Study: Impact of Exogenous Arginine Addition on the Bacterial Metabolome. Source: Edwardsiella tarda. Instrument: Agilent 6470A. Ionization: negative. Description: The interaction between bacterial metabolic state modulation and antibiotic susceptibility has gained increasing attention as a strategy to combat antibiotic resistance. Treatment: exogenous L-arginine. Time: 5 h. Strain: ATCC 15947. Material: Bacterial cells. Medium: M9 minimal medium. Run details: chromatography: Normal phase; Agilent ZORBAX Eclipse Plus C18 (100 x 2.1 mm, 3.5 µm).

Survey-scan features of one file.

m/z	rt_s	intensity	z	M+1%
900.236	605	3.6e5	-	-
628.285	606	3.1e6	1	29
123.077	606	2.3e6	-	-
492.109	606	1.3e6	-	-
115.896	606	8.2e5	-	-
130.915	606	6.9e5	-	-
436.415	606	6.8e5	-	-
985.628	606	6.8e5	1	60
123.328	606	6.1e5	-	-
115.925	606	4.7e5	-	-
438.997	606	3.9e5	-	-
928.569	606	2.7e6	1	47
696.272	606	1.6e6	1	34
764.259	606	8.2e5	1	33
589.183	606	7.2e5	1	38
565.209	606	6.5e5	-	-
116.930	606	5.1e5	-	-
707.202	607	2.6e6	-	-
109.064	607	1.8e6	-	-
640.217	607	1.7e6	-	-
185.021	607	1.3e6	-	-
775.189	607	1.3e6	-	-
871.513	607	1.3e6	1	47
843.176	607	7.5e5	1	38
109.066	607	5.8e5	-	-
535.176	607	5.7e5	-	-
125.810	607	5.5e5	-	-
550.268	607	5.5e5	-	-
520.228	607	5.2e5	-	-
373.010	607	3.5e5	-	-
506.324	608	2.9e6	1	26
493.209	608	1.3e6	1	27
893.494	608	1.1e6	1	60
115.943	608	7.4e5	-	-
911.164	608	4.9e5	-	-
116.950	608	4.7e5	-	-
224.834	608	3.4e5	-	-
436.431	608	6.4e5	-	-
167.010	608	4.1e5	-	-
109.067	608	3.4e5	-	-
437.982	608	2.1e6	-	-
432.547	608	2.1e6	-	-
118.925	608	1.2e6	-	-
573.233	608	5.6e5	-	-
561.197	608	5.0e5	-	-
961.482	608	4.5e5	1	59
641.220	608	3.8e5	-	-
617.220	608	3.4e5	-	-
708.205	609	7.2e5	-	-
519.296	609	6.5e5	-	-
633.197	609	6.2e5	-	-
433.542	609	4.9e5	-	-
776.193	609	4.1e5	-	-
979.152	609	3.9e5	-	-
463.246	609	3.7e5	-	-
629.185	609	3.7e5	-	-
116.904	610	4.4e5	-	-
490.225	610	3.4e5	-	-
381.230	611	4.1e5	-	-
118.925	611	1.1e6	-	-
358.994	611	3.4e5	-	-
276.991	611	3.4e5	-	-
548.296	612	4.2e5	-	-
391.001	612	3.9e5	-	-
112.962	613	9.0e5	-	-
157.010	614	6.9e5	-	-
130.949	617	6.4e5	-	-
568.361	617	4.8e5	-	-
405.016	617	3.5e5	-	-
313.238	617	3.4e5	-	-
335.220	618	1.9e6	1	21
112.962	618	1.0e6	-	-
130.915	618	6.7e5	-	-
115.924	620	9.7e5	-	-
627.214	620	8.0e5	1	29
695.203	620	3.3e5	-	-
436.272	621	6.9e5	-	-
105.813	621	5.3e5	-	-
132.941	621	2.0e6	-	-
559.226	621	1.3e6	1	27
118.925	621	1.1e6	-	-
115.896	621	8.1e5	-	-
112.980	621	5.9e5	-	-
506.324	622	3.3e5	-	-
1026.591	623	5.1e5	-	-
714.509	623	4.8e5	-	-
775.189	623	1.7e6	-	-
435.306	623	1.7e6	-	-
575.169	623	3.6e5	-	-
503.283	624	4.0e5	-	-
355.019	624	3.4e5	-	-
437.983	624	1.8e6	-	-
432.546	624	1.8e6	-	-
438.999	624	4.3e5	-	-
453.178	624	3.3e5	-	-
355.157	625	2.0e6	1	18
109.064	625	1.4e6	-	-
459.195	625	1.2e6	1	22
384.161	625	1.2e6	1	22
527.183	625	9.9e5	-	-
